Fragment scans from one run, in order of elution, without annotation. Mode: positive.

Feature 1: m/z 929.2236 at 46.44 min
149.0424 / 44
158.9627 / 42
159.9700 / 46
224.0659 / 42
226.0496 / 40
226.9505 / 66
281.0459 / 60
283.0455 / 40
299.0644 / 52
355.0690 / 102
356.0717 / 123
358.0725 / 44
359.0261 / 44
362.9171 / 44
371.1047 / 113
372.1028 / 48
373.1056 / 88
430.9139 / 66
431.0830 / 42
446.1201 / 68
447.1172 / 86
929.2257 / 999

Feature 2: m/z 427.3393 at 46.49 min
90.9777 / 45
149.0480 / 48
158.9651 / 170
226.9452 / 33
257.1988 / 46
309.2839 / 29
311.2903 / 39
357.1507 / 35
427.3422 / 999

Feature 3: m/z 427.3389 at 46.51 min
133.0465 / 28
158.9663 / 158
193.0467 / 35
218.1530 / 41
226.9518 / 134
306.7943 / 41
309.2733 / 37
311.2973 / 45
357.1451 / 32
358.1407 / 35
385.2332 / 34
425.3697 / 37
427.3397 / 999

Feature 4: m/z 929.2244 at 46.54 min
149.0464 / 54
224.0681 / 66
226.9503 / 64
240.0927 / 56
297.0814 / 88
301.0438 / 54
355.0663 / 211
356.0702 / 157
357.0670 / 106
360.0177 / 59
371.0962 / 204
372.1050 / 152
373.0948 / 74
402.3365 / 54
431.1808 / 59
432.0565 / 54
448.1219 / 54
498.8881 / 54
503.1028 / 54
790.5232 / 54
927.2388 / 76
929.2253 / 999

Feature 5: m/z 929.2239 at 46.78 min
226.0507 / 66
226.9509 / 66
240.0979 / 63
281.0586 / 66
301.0552 / 72
341.0175 / 66
355.0734 / 233
356.0746 / 95
357.0666 / 110
359.0269 / 98
371.1028 / 148
372.1008 / 82
429.0930 / 164
430.0887 / 66
431.0960 / 88
432.9245 / 72
446.1241 / 95
448.1221 / 66
790.5340 / 154
793.5092 / 72
927.2360 / 69
929.2267 / 999

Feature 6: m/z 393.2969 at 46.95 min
132.9881 / 477
171.0186 / 454
184.0710 / 999
251.0459 / 431
391.2056 / 500

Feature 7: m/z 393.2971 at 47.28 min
181.0825 / 344
184.0701 / 999
255.0533 / 379
265.2644 / 327

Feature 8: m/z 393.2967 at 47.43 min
142.9358 / 999
171.0682 / 839
264.2713 / 919
282.1781 / 759
391.1890 / 639

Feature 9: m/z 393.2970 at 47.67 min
97.1241 / 999
184.0730 / 868
192.9974 / 999
264.2714 / 825
281.1686 / 608
340.1018 / 868

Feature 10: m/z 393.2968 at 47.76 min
149.0256 / 818
179.0603 / 575
184.0738 / 575
264.2642 / 999
267.2862 / 818
389.4307 / 575
391.2107 / 484
393.3013 / 575

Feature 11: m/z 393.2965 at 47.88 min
145.0512 / 999
149.0276 / 904
217.1018 / 999
391.1947 / 904

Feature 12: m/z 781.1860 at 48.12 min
95.0796 / 39
158.9659 / 66
173.1318 / 45
184.0772 / 51
206.1190 / 54
223.0679 / 47
226.9525 / 119
234.9009 / 47
242.9283 / 39
243.0399 / 45
275.1915 / 43
282.0583 / 41
294.9404 / 62
355.0739 / 41
356.0820 / 111
361.2689 / 117
371.1041 / 80
372.1020 / 41
381.3005 / 62
770.9811 / 49
778.5580 / 41
781.1895 / 999

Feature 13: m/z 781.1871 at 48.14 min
105.0741 / 38
158.9635 / 47
174.9368 / 36
223.0628 / 69
226.0481 / 45
226.9529 / 97
242.9267 / 34
283.2088 / 31
299.0675 / 50
355.0804 / 56
357.0700 / 88
358.0742 / 80
359.0689 / 42
361.2771 / 58
371.1043 / 44
372.0961 / 31
373.1076 / 63
374.1031 / 31
415.0345 / 50
431.9164 / 34
779.1302 / 38
781.1916 / 999

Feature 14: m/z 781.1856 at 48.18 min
182.8169 / 22
223.0624 / 27
223.1940 / 18
233.9127 / 19
239.1049 / 20
242.9237 / 31
266.9952 / 21
297.0916 / 26
298.0820 / 32
300.0576 / 26
355.0653 / 31
356.0717 / 61
357.0600 / 36
362.2802 / 25
363.2902 / 20
371.0964 / 24
399.2597 / 19
418.0335 / 28
430.9154 / 24
431.0872 / 34
498.8813 / 21
781.1841 / 999

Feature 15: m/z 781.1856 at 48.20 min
203.1799 / 20
208.0095 / 18
226.9511 / 46
285.9342 / 20
295.9423 / 21
300.0684 / 18
355.0701 / 79
356.0742 / 28
361.2740 / 25
362.0218 / 22
362.9337 / 24
371.0989 / 59
372.1033 / 21
373.0985 / 31
429.0867 / 25
430.9164 / 39
440.1598 / 18
445.1181 / 23
446.3386 / 21
447.1137 / 31
768.8708 / 20
781.1880 / 999

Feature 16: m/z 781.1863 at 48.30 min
223.0613 / 22
224.0695 / 16
226.9504 / 20
239.0992 / 18
242.9194 / 14
297.0851 / 13
299.0630 / 20
342.0195 / 13
355.0705 / 25
356.0708 / 31
357.0635 / 22
358.0656 / 12
359.0211 / 15
361.2779 / 21
362.9262 / 16
371.1001 / 16
373.1018 / 24
417.0202 / 13
430.0894 / 14
431.0944 / 24
641.4955 / 17
781.1865 / 999

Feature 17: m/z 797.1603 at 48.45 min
164.0089 / 185
184.0741 / 228
226.9515 / 214
270.9769 / 257
285.0349 / 128
359.0585 / 100
362.9300 / 114
393.2987 / 150
430.9159 / 157
484.3752 / 136
541.1178 / 136
751.5112 / 143
797.1593 / 999

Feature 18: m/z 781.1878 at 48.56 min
223.0647 / 6
281.0478 / 5
299.0620 / 7
300.0656 / 6
301.0630 / 8
355.0704 / 23
356.0692 / 14
357.0691 / 18
358.0653 / 6
361.0229 / 7
371.1012 / 18
372.1034 / 8
373.0994 / 24
430.0903 / 7
431.0885 / 16
781.1885 / 999

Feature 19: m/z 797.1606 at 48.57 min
164.0114 / 68
182.0197 / 65
184.0750 / 104
226.9507 / 140
285.0378 / 81
309.1841 / 68
321.2213 / 65
359.0598 / 58
467.1140 / 175
541.1290 / 45
657.5812 / 49
658.6035 / 68
666.5572 / 65
732.0070 / 75
787.1490 / 75
794.5566 / 78
795.5284 / 45
795.5769 / 58
797.1588 / 999

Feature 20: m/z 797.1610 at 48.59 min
158.9650 / 49
164.0079 / 59
184.0740 / 113
207.1382 / 74
226.9508 / 69
265.9570 / 59
359.0553 / 85
364.2845 / 49
430.9030 / 46
457.1945 / 51
481.3045 / 56
511.3481 / 51
516.8845 / 49
657.5716 / 67
737.5475 / 49
794.5241 / 64
797.1597 / 999

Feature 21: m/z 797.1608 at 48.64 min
120.9627 / 80
184.0695 / 100
226.9551 / 77
285.0410 / 50
321.1287 / 67
323.0378 / 67
359.0523 / 63
460.2526 / 67
467.1101 / 83
477.3738 / 63
483.2130 / 67
498.9207 / 80
511.3620 / 67
541.1179 / 83
541.3528 / 90
556.8682 / 63
657.5631 / 70
795.5562 / 77
797.1618 / 999

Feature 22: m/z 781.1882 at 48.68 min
223.0632 / 12
224.0639 / 6
282.0464 / 7
298.0844 / 6
341.0232 / 9
355.0702 / 37
356.0732 / 19
357.0684 / 37
359.0331 / 6
371.1009 / 18
372.1020 / 16
373.1000 / 16
374.1045 / 6
393.2983 / 7
413.2674 / 6
429.0899 / 10
430.0891 / 14
431.0846 / 8
432.0888 / 9
433.0883 / 6
447.1204 / 6
781.1869 / 999

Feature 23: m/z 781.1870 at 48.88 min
223.0649 / 21
225.0605 / 21
226.9528 / 26
283.0461 / 21
299.0642 / 22
355.0654 / 29
356.0690 / 60
357.0722 / 23
358.0712 / 23
359.0327 / 17
371.1050 / 24
371.1638 / 17
372.1063 / 29
373.0992 / 19
374.1049 / 22
393.2985 / 53
394.3044 / 23
413.2658 / 34
430.0895 / 29
431.0881 / 21
447.1187 / 18
781.1896 / 999

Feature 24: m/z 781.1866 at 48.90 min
149.0459 / 17
207.9978 / 15
223.0627 / 23
224.0648 / 14
226.9534 / 34
300.0578 / 24
342.0236 / 17
355.0704 / 38
356.0742 / 32
357.0661 / 33
362.9254 / 21
371.1028 / 28
372.1040 / 22
373.0987 / 32
393.2932 / 41
413.2668 / 41
414.2748 / 23
429.0997 / 20
431.0917 / 22
445.1152 / 18
449.1065 / 16
781.1873 / 999

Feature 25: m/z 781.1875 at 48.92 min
169.0578 / 13
226.9505 / 23
297.0854 / 16
299.0656 / 23
301.0660 / 24
343.0178 / 14
355.0676 / 28
357.0654 / 48
358.0688 / 37
361.2687 / 16
371.1013 / 24
372.1057 / 43
373.1002 / 31
393.2974 / 49
394.2977 / 14
413.2649 / 42
429.0800 / 14
431.0873 / 18
432.0797 / 15
445.1111 / 16
447.1171 / 26
781.1866 / 999

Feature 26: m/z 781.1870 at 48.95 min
223.0641 / 18
225.0643 / 20
226.9522 / 19
286.0070 / 23
297.0824 / 19
299.0558 / 24
300.0582 / 17
355.0730 / 49
356.0687 / 46
357.0670 / 49
358.0725 / 28
360.0242 / 17
361.2741 / 28
371.1078 / 21
372.1025 / 32
389.3063 / 23
392.2937 / 31
393.2978 / 73
413.2653 / 35
430.0859 / 21
447.1207 / 19
781.1838 / 999

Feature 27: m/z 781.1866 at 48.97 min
223.0641 / 75
225.0634 / 33
226.9504 / 33
282.0489 / 28
294.9372 / 28
297.0934 / 38
299.0547 / 28
299.0790 / 32
355.0682 / 34
356.0716 / 30
357.0686 / 46
360.0325 / 27
361.2754 / 32
371.1013 / 34
393.2985 / 54
394.3040 / 29
413.2650 / 74
415.2788 / 28
430.9347 / 31
431.0800 / 27
449.1064 / 34
781.1859 / 999

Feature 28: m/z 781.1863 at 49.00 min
179.9799 / 39
223.0687 / 34
242.9246 / 39
281.0512 / 44
285.0368 / 35
301.0638 / 51
310.9124 / 45
355.0730 / 51
356.0715 / 46
357.0717 / 50
358.0696 / 30
361.2821 / 36
362.9309 / 41
371.1078 / 41
373.0999 / 65
393.2983 / 113
413.2688 / 95
414.2735 / 39
430.0903 / 41
431.0957 / 44
515.8763 / 31
781.1932 / 999

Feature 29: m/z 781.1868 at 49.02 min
223.0640 / 51
225.0589 / 34
226.9519 / 63
231.1619 / 29
242.9358 / 31
287.9703 / 27
294.9420 / 24
297.0897 / 32
299.0599 / 40
299.0844 / 24
355.0827 / 41
356.0712 / 40
357.0740 / 74
360.0354 / 38
371.1070 / 44
393.2998 / 54
413.2747 / 29
414.2694 / 78
430.9157 / 37
446.1118 / 37
473.3023 / 27
781.1929 / 999

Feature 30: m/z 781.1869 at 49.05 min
90.9790 / 35
122.1013 / 43
223.0548 / 51
225.0587 / 37
226.9486 / 78
294.9423 / 41
297.0798 / 63
335.3391 / 49
355.0741 / 60
357.0677 / 61
361.2738 / 100
362.9208 / 41
371.0924 / 46
372.1037 / 61
393.2965 / 46
413.2668 / 131
414.2742 / 46
429.0901 / 46
430.9065 / 66
431.0951 / 78
503.0995 / 35
781.1863 / 999

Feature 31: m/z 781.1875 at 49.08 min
158.9637 / 168
197.1139 / 50
225.0569 / 48
226.9525 / 84
240.0984 / 52
242.9238 / 136
299.0550 / 79
301.1970 / 57
361.2720 / 116
393.2955 / 179
413.2688 / 59
414.2646 / 52
440.1527 / 52
445.1224 / 59
614.4367 / 54
645.5495 / 73
646.5370 / 66
649.4474 / 50
764.3129 / 50
778.4446 / 50
779.1400 / 57
781.1856 / 999

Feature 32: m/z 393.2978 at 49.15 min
149.0255 / 999
183.0681 / 379
184.0730 / 654
186.0746 / 379
264.2755 / 362
281.1707 / 568
305.1497 / 344
377.1992 / 344
391.2010 / 362
391.3844 / 224
393.3021 / 775

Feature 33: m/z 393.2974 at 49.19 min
112.0457 / 511
136.0061 / 444
149.0193 / 999
167.0345 / 488
184.0707 / 444
281.1776 / 289
319.1575 / 511
391.1929 / 755
393.2948 / 622

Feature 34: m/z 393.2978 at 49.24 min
120.9879 / 386
125.0034 / 473
149.0242 / 999
150.0220 / 333
151.0376 / 560
184.0715 / 526
242.2583 / 386
264.2739 / 333
305.1768 / 368
391.1853 / 350
393.2995 / 491

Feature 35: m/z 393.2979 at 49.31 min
142.9351 / 407
145.9317 / 462
149.0238 / 647
158.9650 / 370
167.0342 / 315
172.1588 / 351
184.0695 / 999
264.2686 / 351
281.1703 / 425
391.1879 / 351
393.2972 / 999

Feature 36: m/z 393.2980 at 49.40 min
149.0245 / 703
184.0723 / 267
226.0474 / 281
236.1854 / 281
281.1757 / 760
282.1771 / 281
349.1749 / 281
379.3070 / 310
391.2043 / 197
393.3005 / 999

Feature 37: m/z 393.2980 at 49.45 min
125.0023 / 361
143.0853 / 393
149.0221 / 361
184.0752 / 361
261.1416 / 344
281.1725 / 688
282.1791 / 344
335.1797 / 311
390.2189 / 361
391.2722 / 377
393.2944 / 999

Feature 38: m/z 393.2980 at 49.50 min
120.9856 / 614
124.9966 / 368
125.0833 / 368
149.0242 / 999
184.0750 / 368
213.0202 / 456
236.2516 / 351
267.0478 / 386
281.1707 / 280

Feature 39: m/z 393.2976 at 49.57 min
94.0313 / 488
149.0245 / 999
150.0319 / 599
184.0717 / 444
229.0704 / 444
251.1624 / 422
264.2696 / 444
281.1715 / 599
391.1985 / 400
393.2997 / 577

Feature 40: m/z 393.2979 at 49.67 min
91.0548 / 999
128.0336 / 714
149.0249 / 714
184.0709 / 785
247.1411 / 678
264.2635 / 785
281.1668 / 642
286.2799 / 678
391.1998 / 535

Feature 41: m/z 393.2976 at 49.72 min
149.0211 / 999
184.0726 / 420
221.1322 / 420
282.1776 / 459
391.1888 / 599

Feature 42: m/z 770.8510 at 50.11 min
145.9972 / 29
158.9658 / 115
159.9683 / 40
164.0106 / 177
226.9532 / 999
227.9540 / 46
228.9522 / 25
294.9397 / 255
295.9449 / 27
362.9279 / 316
363.9275 / 22
430.9157 / 237
431.9214 / 66
432.9087 / 22
498.9008 / 70
566.8959 / 48
634.8843 / 22
768.5472 / 20

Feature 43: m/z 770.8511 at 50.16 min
158.9659 / 215
164.0102 / 136
226.9546 / 999
227.9585 / 47
228.9595 / 42
294.9428 / 309
295.9465 / 38
362.9323 / 396
363.9451 / 22
364.9359 / 21
397.2263 / 24
430.9176 / 237
432.9173 / 26
498.9043 / 63
566.8926 / 34
605.5710 / 22
768.5726 / 28

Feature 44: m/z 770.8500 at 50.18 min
158.9663 / 154
159.9684 / 25
164.0099 / 161
195.0041 / 23
226.9549 / 999
227.9582 / 55
228.9588 / 37
294.9436 / 349
295.9446 / 34
361.9475 / 22
362.9305 / 410
363.9326 / 63
430.9185 / 259
431.9260 / 34
498.9075 / 46
566.8938 / 57
726.5231 / 21

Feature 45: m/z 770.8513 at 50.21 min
120.9659 / 23
158.9647 / 223
164.0103 / 159
226.9536 / 999
227.9561 / 42
228.9585 / 43
294.9403 / 326
295.9425 / 36
362.9289 / 392
363.9381 / 36
430.9162 / 254
431.9185 / 50
498.9023 / 64
566.8926 / 21
627.5349 / 47
725.5104 / 28
768.5549 / 58

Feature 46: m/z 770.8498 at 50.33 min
120.9653 / 39
124.9390 / 23
141.1155 / 20
158.9642 / 135
164.0092 / 202
196.0056 / 25
226.9516 / 999
227.9538 / 44
228.9544 / 45
294.9388 / 354
295.9412 / 27
362.9259 / 428
363.9259 / 25
430.9146 / 157
465.2146 / 28
498.8948 / 42
566.8947 / 23
627.5370 / 33
634.8696 / 20
725.5020 / 44
768.5721 / 25

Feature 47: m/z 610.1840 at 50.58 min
147.0659 / 54
149.0452 / 142
167.0576 / 53
221.0846 / 280
222.0840 / 50
239.0950 / 371
240.0968 / 79
241.0926 / 74
266.9991 / 115
281.0511 / 118
285.0092 / 243
286.0127 / 65
299.0612 / 387
300.0612 / 91
301.0592 / 89
355.0702 / 999
356.0710 / 443
357.0670 / 231
358.0715 / 53
400.9869 / 53
415.0367 / 138
418.9962 / 147

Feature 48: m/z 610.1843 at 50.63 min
147.0678 / 52
149.0453 / 138
167.0545 / 113
221.0838 / 208
225.0420 / 50
239.0951 / 309
240.0960 / 60
266.9995 / 59
281.0522 / 130
282.0540 / 55
285.0090 / 191
286.0098 / 48
299.0623 / 253
300.0641 / 114
301.0606 / 71
355.0703 / 999
356.0720 / 276
357.0685 / 156
373.0792 / 73
400.9865 / 56
415.0371 / 107
418.9964 / 119

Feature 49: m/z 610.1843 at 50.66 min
149.0454 / 115
167.0552 / 128
221.0840 / 229
222.0860 / 47
239.0964 / 297
240.0949 / 78
267.0011 / 56
281.0497 / 167
285.0091 / 120
286.0069 / 70
299.0623 / 275
300.0646 / 96
301.0571 / 77
355.0703 / 999
356.0710 / 386
357.0679 / 225
373.0829 / 65
400.9836 / 51
415.0372 / 101
417.0313 / 58
418.9938 / 107
420.0017 / 53

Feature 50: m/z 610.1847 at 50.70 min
147.0657 / 81
149.0456 / 114
167.0559 / 90
221.0855 / 253
239.0965 / 433
241.0942 / 80
266.9988 / 65
281.0516 / 140
285.0102 / 278
299.0631 / 339
300.0618 / 90
301.0605 / 64
344.9768 / 63
355.0716 / 999
356.0734 / 399
357.0711 / 195
373.0852 / 56
400.9878 / 99
415.0385 / 96
416.0387 / 90
417.0411 / 57
418.9947 / 144

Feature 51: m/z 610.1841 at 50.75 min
149.0454 / 231
167.0552 / 155
221.0842 / 314
239.0965 / 368
240.0978 / 106
241.0944 / 67
266.9957 / 74
281.0506 / 144
285.0104 / 135
286.0114 / 96
287.0109 / 64
299.0637 / 287
300.0642 / 78
301.0621 / 72
311.2955 / 80
344.9780 / 60
355.0709 / 999
356.0711 / 344
357.0683 / 263
400.9860 / 67
415.0333 / 74
418.9937 / 114

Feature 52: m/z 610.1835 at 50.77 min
147.0667 / 85
149.0448 / 273
167.0553 / 139
221.0837 / 137
239.0953 / 410
240.0948 / 95
266.9998 / 78
270.9800 / 56
281.0506 / 137
285.0099 / 137
299.0618 / 385
300.0632 / 69
355.0707 / 999
356.0710 / 311
357.0699 / 215
373.0730 / 96
374.0873 / 67
400.9831 / 84
415.0370 / 174
416.0347 / 77
418.9975 / 78
420.0001 / 58

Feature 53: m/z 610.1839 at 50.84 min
149.0435 / 112
167.0563 / 59
221.0847 / 282
222.0859 / 74
239.0940 / 309
240.0974 / 73
281.0505 / 142
285.0108 / 114
286.0090 / 77
299.0602 / 272
301.0569 / 73
344.9753 / 69
355.0713 / 999
356.0712 / 324
357.0692 / 153
358.0703 / 63
374.0836 / 98
400.9823 / 56
401.9929 / 56
415.0378 / 127
418.9903 / 175
419.9892 / 56

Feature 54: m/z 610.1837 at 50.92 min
135.0026 / 88
147.0651 / 86
149.0449 / 123
167.0544 / 79
221.0834 / 258
239.0946 / 248
240.0963 / 91
241.0975 / 80
267.0004 / 80
281.0492 / 183
285.0116 / 210
286.0125 / 89
299.0613 / 254
300.0608 / 105
311.2978 / 82
355.0690 / 999
356.0710 / 427
357.0706 / 220
373.0826 / 137
415.0398 / 96
418.9905 / 94
489.0614 / 80

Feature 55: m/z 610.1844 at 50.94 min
147.0659 / 97
149.0454 / 220
150.0471 / 75
221.0828 / 243
222.0853 / 79
239.0962 / 503
240.0936 / 119
281.0513 / 135
285.0109 / 192
286.0074 / 97
299.0625 / 366
300.0621 / 87
301.0598 / 83
355.0707 / 999
356.0702 / 358
357.0695 / 235
400.9891 / 89
401.9860 / 129
415.0339 / 91
417.0417 / 99
418.9982 / 131
419.9946 / 73

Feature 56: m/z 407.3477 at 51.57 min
135.0063 / 79
184.0743 / 999
185.0765 / 141
207.1755 / 69
262.2470 / 54
264.2696 / 508
265.2697 / 105
266.3011 / 69
334.0516 / 69
392.2751 / 94

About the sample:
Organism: Pseudomonas aeruginosa
Acquired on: maXis
Preparation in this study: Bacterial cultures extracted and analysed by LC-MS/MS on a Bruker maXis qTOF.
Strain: PAO1 phzF2 transposon mutant
Genotype: phzF2 transposon insertion mutant
Project: Paeruginosa PAO1 - PhzF2 metabolomics
Repository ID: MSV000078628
